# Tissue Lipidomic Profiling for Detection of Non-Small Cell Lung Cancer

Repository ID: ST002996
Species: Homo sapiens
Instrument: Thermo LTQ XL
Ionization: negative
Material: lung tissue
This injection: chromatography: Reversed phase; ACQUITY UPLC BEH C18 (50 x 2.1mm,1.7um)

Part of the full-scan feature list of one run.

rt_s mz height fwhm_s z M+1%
525 133.998 5.8e5 21 - -
527 118.003 1.1e6 9 - -
527 112.984 1.0e6 8 - -
528 742.538 1.2e7 17 1 46
528 802.559 1.2e6 26 1 46
530 776.556 2.8e6 30 - -
530 818.590 7.8e5 20 1 53
530 133.998 5.6e5 5 - -
534 764.580 3.5e6 20 1 47
537 790.596 3.8e6 23 1 49
537 118.003 1.0e6 15 - -
542 191.018 1.2e6 91 - -
542 840.611 7.4e5 22 1 51
542 133.998 5.8e5 34 - -
551 112.984 1.3e6 24 - -
556 792.553 6.6e5 23 - -
560 118.003 9.7e5 13 - -
560 882.622 7.3e5 21 1 52
561 768.553 2.5e6 24 1 47
561 674.512 9.4e5 21 1 43
565 750.544 2.7e7 21 1 47
565 777.562 1.4e6 23 - -
567 700.528 2.4e7 20 1 43
570 775.950 1.1e6 20 2 84
572 772.549 1.0e6 14 1 42
574 726.543 5.1e6 35 1 47
578 112.984 1.2e6 7 - -
589 753.561 7.4e5 32 1 30
591 806.590 6.8e6 19 1 49
591 610.541 1.6e6 20 1 50
591 600.512 5.7e5 21 1 41
592 678.528 9.7e5 19 - -
592 133.998 6.2e5 69 - -
593 803.627 4.3e6 22 1 51
595 112.984 1.6e6 9 - -
599 124.998 9.7e5 7 - -
601 832.606 1.3e7 26 1 52
601 855.658 9.4e6 28 1 56
601 794.569 3.1e6 20 1 51
601 133.013 6.8e5 47 - -
601 145.998 6.7e5 220 - -
603 112.984 1.4e6 5 - -
605 829.643 2.1e6 33 1 52
605 636.556 5.5e5 25 1 43
606 124.998 9.1e5 10 - -
612 124.998 8.0e5 8 - -
612 858.622 6.9e5 47 1 52
614 112.984 1.6e6 11 - -
616 688.588 7.6e5 32 1 48
619 112.984 1.7e6 5 - -
619 124.998 7.7e5 20 - -
631 112.984 1.8e6 24 - -
634 677.544 5.3e5 17 - -
636 609.556 9.0e5 21 1 36
642 770.569 7.9e5 41 1 44
646 744.554 1.7e7 25 1 46
646 112.984 1.6e6 18 - -
653 842.590 2.8e6 27 1 55
660 817.578 1.5e6 25 1 26
662 843.659 1.1e6 43 1 50
663 816.575 3.0e6 27 - -
665 112.984 1.6e6 11 - -
673 875.685 6.7e5 30 1 56
674 778.576 2.8e6 28 1 53
680 249.977 1.5e6 5 - -
680 235.925 9.3e5 7 - -
704 133.013 7.4e5 36 1 6
710 112.984 2.5e6 50 - -
717 702.543 5.5e5 24 1 45
727 728.559 4.5e6 36 1 45
743 776.958 1.2e6 19 2 85
749 754.574 6.0e5 52 1 47
751 112.984 2.0e6 8 - -
756 857.675 2.7e7 28 1 54
756 112.984 1.8e6 5 - -
761 124.998 1.4e6 38 1 5
766 706.559 9.9e5 23 1 46
768 831.659 8.2e6 52 1 51
771 638.572 1.2e6 28 1 43
776 758.591 6.3e6 34 1 49
777 690.603 9.1e6 38 1 48
778 124.998 1.4e6 13 - -
778 680.574 1.3e6 36 - -
782 707.593 8.2e5 38 - -
786 681.578 8.0e5 37 - -
789 112.984 2.1e6 64 - -
792 732.575 1.7e6 23 1 48
793 664.588 2.8e6 28 1 44
800 854.671 9.3e6 10 1 54
800 922.658 1.6e6 7 1 55
800 844.642 1.0e6 9 1 57
800 883.690 6.0e5 48 1 59
801 798.600 1.4e6 14 1 47
801 145.998 5.6e5 10 - -
803 772.585 2.0e6 10 1 50
803 822.600 6.1e5 8 1 51
804 828.656 5.8e6 8 1 51
804 818.627 6.2e5 12 1 45
805 859.685 6.8e6 14 1 48
805 870.621 4.4e6 15 1 52
